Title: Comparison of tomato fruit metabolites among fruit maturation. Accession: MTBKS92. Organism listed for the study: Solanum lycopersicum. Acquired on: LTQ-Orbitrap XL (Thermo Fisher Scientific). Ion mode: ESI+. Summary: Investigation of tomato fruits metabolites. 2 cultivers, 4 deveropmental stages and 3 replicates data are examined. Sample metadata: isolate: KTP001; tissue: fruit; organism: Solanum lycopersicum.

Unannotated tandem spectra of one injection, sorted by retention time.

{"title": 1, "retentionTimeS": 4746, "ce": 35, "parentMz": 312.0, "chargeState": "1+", "data": [[182.0, 3], [203.8, 5], [206.0, 4], [209.7, 6], [210.9, 5], [246.0, 34], [246.9, 4], [248.0, 15], [249.0, 4], [254.0, 2], [266.1, 2], [269.8, 45], [270.9, 3], [281.0, 2], [283.9, 100], [294.1, 11], [295.0, 4], [312.0, 100]]}

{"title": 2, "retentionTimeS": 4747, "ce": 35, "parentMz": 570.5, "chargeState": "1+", "data": [[177.0, 2], [371.1, 100], [541.2, 9], [541.9, 7], [552.4, 3], [553.1, 29]]}

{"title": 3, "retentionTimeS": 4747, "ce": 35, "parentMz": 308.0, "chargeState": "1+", "data": [[174.9, 3], [201.9, 17], [207.9, 4], [208.9, 3], [243.9, 50], [245.0, 6], [265.8, 40], [279.9, 83], [281.0, 2], [290.1, 6], [307.9, 100]]}

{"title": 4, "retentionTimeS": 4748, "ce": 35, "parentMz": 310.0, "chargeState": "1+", "data": [[176.9, 2], [201.9, 4], [203.9, 9], [208.0, 2], [209.0, 2], [243.9, 19], [245.1, 3], [246.0, 33], [246.9, 6], [267.8, 39], [281.9, 90], [292.2, 3], [309.9, 100]]}

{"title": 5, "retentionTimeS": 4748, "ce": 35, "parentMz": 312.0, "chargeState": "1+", "data": [[176.7, 3], [203.9, 9], [205.9, 4], [209.9, 2], [210.8, 6], [227.0, 2], [245.9, 31], [247.0, 5], [248.0, 21], [248.9, 2], [254.1, 2], [269.8, 42], [281.2, 3], [283.9, 100], [285.1, 2], [294.0, 11], [295.1, 3], [311.9, 97]]}

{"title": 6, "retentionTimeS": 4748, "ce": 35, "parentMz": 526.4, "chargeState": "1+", "data": [[220.9, 2], [327.1, 100], [509.0, 62]]}

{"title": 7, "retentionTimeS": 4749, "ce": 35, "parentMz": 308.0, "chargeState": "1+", "data": [[175.0, 2], [201.9, 12], [208.0, 3], [209.0, 4], [243.9, 49], [245.0, 10], [265.8, 37], [266.9, 2], [279.9, 87], [280.9, 2], [290.0, 7], [307.9, 100]]}

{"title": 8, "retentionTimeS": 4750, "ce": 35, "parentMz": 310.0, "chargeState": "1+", "data": [[202.0, 5], [204.0, 7], [208.0, 3], [208.9, 2], [210.0, 2], [211.0, 2], [243.9, 14], [245.9, 33], [247.0, 4], [267.8, 41], [281.9, 83], [292.2, 4], [309.9, 100]]}

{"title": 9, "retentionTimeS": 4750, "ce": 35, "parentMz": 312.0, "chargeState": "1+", "data": [[203.9, 8], [205.9, 4], [209.9, 3], [210.9, 6], [226.6, 3], [241.9, 3], [245.9, 29], [247.3, 5], [248.0, 12], [248.9, 3], [251.8, 3], [269.8, 27], [270.9, 3], [283.9, 100], [285.0, 3], [294.0, 14], [295.1, 9], [311.9, 89]]}

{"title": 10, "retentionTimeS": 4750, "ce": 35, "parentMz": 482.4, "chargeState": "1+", "data": [[283.0, 73], [464.9, 100]]}

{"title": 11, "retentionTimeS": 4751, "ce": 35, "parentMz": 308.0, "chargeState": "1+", "data": [[174.9, 3], [180.0, 2], [201.8, 14], [208.0, 3], [209.0, 3], [243.9, 51], [245.0, 7], [265.8, 36], [279.9, 100], [281.0, 2], [289.9, 6], [307.9, 96]]}

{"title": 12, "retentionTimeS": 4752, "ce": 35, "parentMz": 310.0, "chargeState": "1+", "data": [[202.0, 3], [203.8, 8], [208.1, 3], [208.9, 2], [243.9, 17], [244.9, 3], [245.9, 29], [247.1, 4], [267.9, 38], [281.9, 80], [292.0, 3], [309.8, 100]]}

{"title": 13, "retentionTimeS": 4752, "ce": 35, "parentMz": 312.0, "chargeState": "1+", "data": [[203.9, 11], [205.9, 3], [207.9, 2], [210.0, 2], [244.1, 3], [245.9, 34], [247.0, 7], [248.0, 18], [248.9, 4], [253.0, 2], [266.1, 2], [269.7, 48], [270.9, 2], [275.8, 2], [283.9, 83], [294.1, 18], [295.1, 3], [312.0, 100]]}

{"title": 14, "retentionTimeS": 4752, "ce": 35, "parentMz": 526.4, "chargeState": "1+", "data": [[327.1, 100], [509.0, 55]]}

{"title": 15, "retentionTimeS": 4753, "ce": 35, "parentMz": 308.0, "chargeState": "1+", "data": [[174.9, 3], [201.9, 13], [208.0, 4], [208.9, 4], [243.9, 54], [245.0, 5], [265.8, 41], [279.9, 83], [290.1, 5], [308.0, 100]]}

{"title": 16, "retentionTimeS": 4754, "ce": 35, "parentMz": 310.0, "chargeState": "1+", "data": [[176.8, 2], [202.0, 3], [204.0, 8], [209.0, 2], [243.9, 17], [245.0, 4], [246.0, 31], [247.0, 5], [267.9, 40], [281.9, 88], [292.2, 4], [309.9, 100]]}

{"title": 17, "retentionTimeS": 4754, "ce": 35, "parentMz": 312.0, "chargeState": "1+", "data": [[156.0, 4], [203.9, 8], [205.9, 5], [210.0, 5], [210.9, 2], [245.9, 27], [247.0, 6], [248.0, 17], [249.0, 3], [269.8, 41], [270.8, 4], [283.9, 100], [284.8, 3], [294.2, 17], [295.1, 2], [312.0, 99]]}

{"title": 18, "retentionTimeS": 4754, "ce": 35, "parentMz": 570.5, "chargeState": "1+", "data": [[371.2, 100], [541.2, 6], [541.8, 5], [552.5, 5], [553.2, 25], [561.3, 2]]}

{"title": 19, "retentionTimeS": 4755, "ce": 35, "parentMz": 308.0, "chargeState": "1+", "data": [[174.8, 3], [201.9, 13], [208.3, 4], [209.1, 4], [243.9, 48], [244.9, 7], [265.8, 43], [279.9, 99], [281.0, 2], [289.9, 7], [308.0, 100]]}

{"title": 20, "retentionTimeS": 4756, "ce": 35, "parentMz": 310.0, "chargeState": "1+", "data": [[176.9, 2], [201.8, 4], [203.9, 7], [208.1, 3], [209.0, 3], [243.9, 17], [245.1, 3], [245.9, 31], [247.0, 4], [267.8, 42], [281.9, 94], [292.1, 4], [309.9, 100]]}

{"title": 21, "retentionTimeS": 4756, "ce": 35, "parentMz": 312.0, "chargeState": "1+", "data": [[203.8, 8], [205.8, 5], [208.0, 2], [210.0, 3], [210.9, 3], [245.9, 28], [247.1, 6], [248.0, 17], [266.4, 5], [269.9, 40], [270.9, 3], [283.9, 100], [294.0, 13], [294.9, 6], [311.9, 85]]}

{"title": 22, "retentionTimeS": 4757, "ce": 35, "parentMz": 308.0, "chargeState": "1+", "data": [[174.9, 4], [179.7, 2], [201.9, 15], [208.0, 5], [209.0, 3], [238.0, 2], [243.9, 54], [245.1, 8], [265.9, 40], [280.0, 88], [281.0, 2], [290.1, 8], [307.9, 100]]}

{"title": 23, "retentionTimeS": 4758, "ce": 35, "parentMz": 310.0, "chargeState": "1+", "data": [[179.9, 2], [201.9, 4], [203.9, 8], [207.9, 3], [209.1, 3], [244.0, 16], [245.1, 3], [245.9, 35], [247.1, 3], [267.8, 38], [281.9, 90], [292.1, 3], [309.9, 100]]}

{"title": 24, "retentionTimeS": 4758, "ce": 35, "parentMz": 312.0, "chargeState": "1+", "data": [[177.0, 3], [203.9, 9], [204.9, 2], [205.8, 4], [210.1, 3], [245.9, 32], [247.0, 3], [247.9, 15], [248.9, 2], [253.3, 2], [254.2, 3], [269.9, 43], [270.9, 3], [276.7, 3], [283.9, 100], [294.1, 15], [294.9, 4], [311.9, 91]]}

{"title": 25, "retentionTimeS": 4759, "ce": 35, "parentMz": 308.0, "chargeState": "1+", "data": [[174.9, 3], [201.9, 15], [208.0, 4], [209.0, 3], [243.9, 52], [245.0, 10], [265.8, 37], [279.9, 95], [290.0, 6], [307.9, 100]]}

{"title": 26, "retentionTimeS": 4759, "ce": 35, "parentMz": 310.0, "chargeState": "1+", "data": [[202.0, 4], [204.0, 9], [208.0, 2], [209.0, 3], [210.0, 2], [244.0, 15], [245.9, 34], [246.9, 5], [267.8, 39], [281.9, 92], [292.0, 3], [309.9, 100]]}

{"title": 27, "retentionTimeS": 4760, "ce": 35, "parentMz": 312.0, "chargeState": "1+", "data": [[176.7, 2], [203.8, 9], [205.9, 5], [210.9, 2], [224.1, 2], [241.9, 3], [245.9, 33], [246.9, 6], [247.9, 20], [248.9, 3], [266.4, 3], [267.3, 2], [269.8, 38], [283.8, 91], [285.1, 2], [294.1, 11], [295.1, 6], [312.0, 100]]}

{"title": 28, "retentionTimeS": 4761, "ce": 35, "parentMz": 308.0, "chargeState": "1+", "data": [[174.8, 3], [202.0, 13], [207.9, 4], [209.1, 4], [244.0, 50], [245.0, 8], [265.8, 42], [279.9, 99], [290.0, 7], [307.9, 100]]}

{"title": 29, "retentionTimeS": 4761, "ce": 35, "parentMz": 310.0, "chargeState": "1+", "data": [[176.9, 2], [201.9, 4], [203.9, 9], [207.9, 3], [209.0, 2], [244.0, 17], [245.9, 41], [247.0, 6], [267.9, 38], [281.9, 92], [292.0, 4], [309.9, 100]]}

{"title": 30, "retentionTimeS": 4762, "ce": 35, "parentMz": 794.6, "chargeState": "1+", "data": [[337.1, 2], [521.3, 3], [532.1, 2], [598.5, 6], [615.6, 26], [616.5, 100], [755.0, 3], [760.1, 11], [777.4, 2]]}
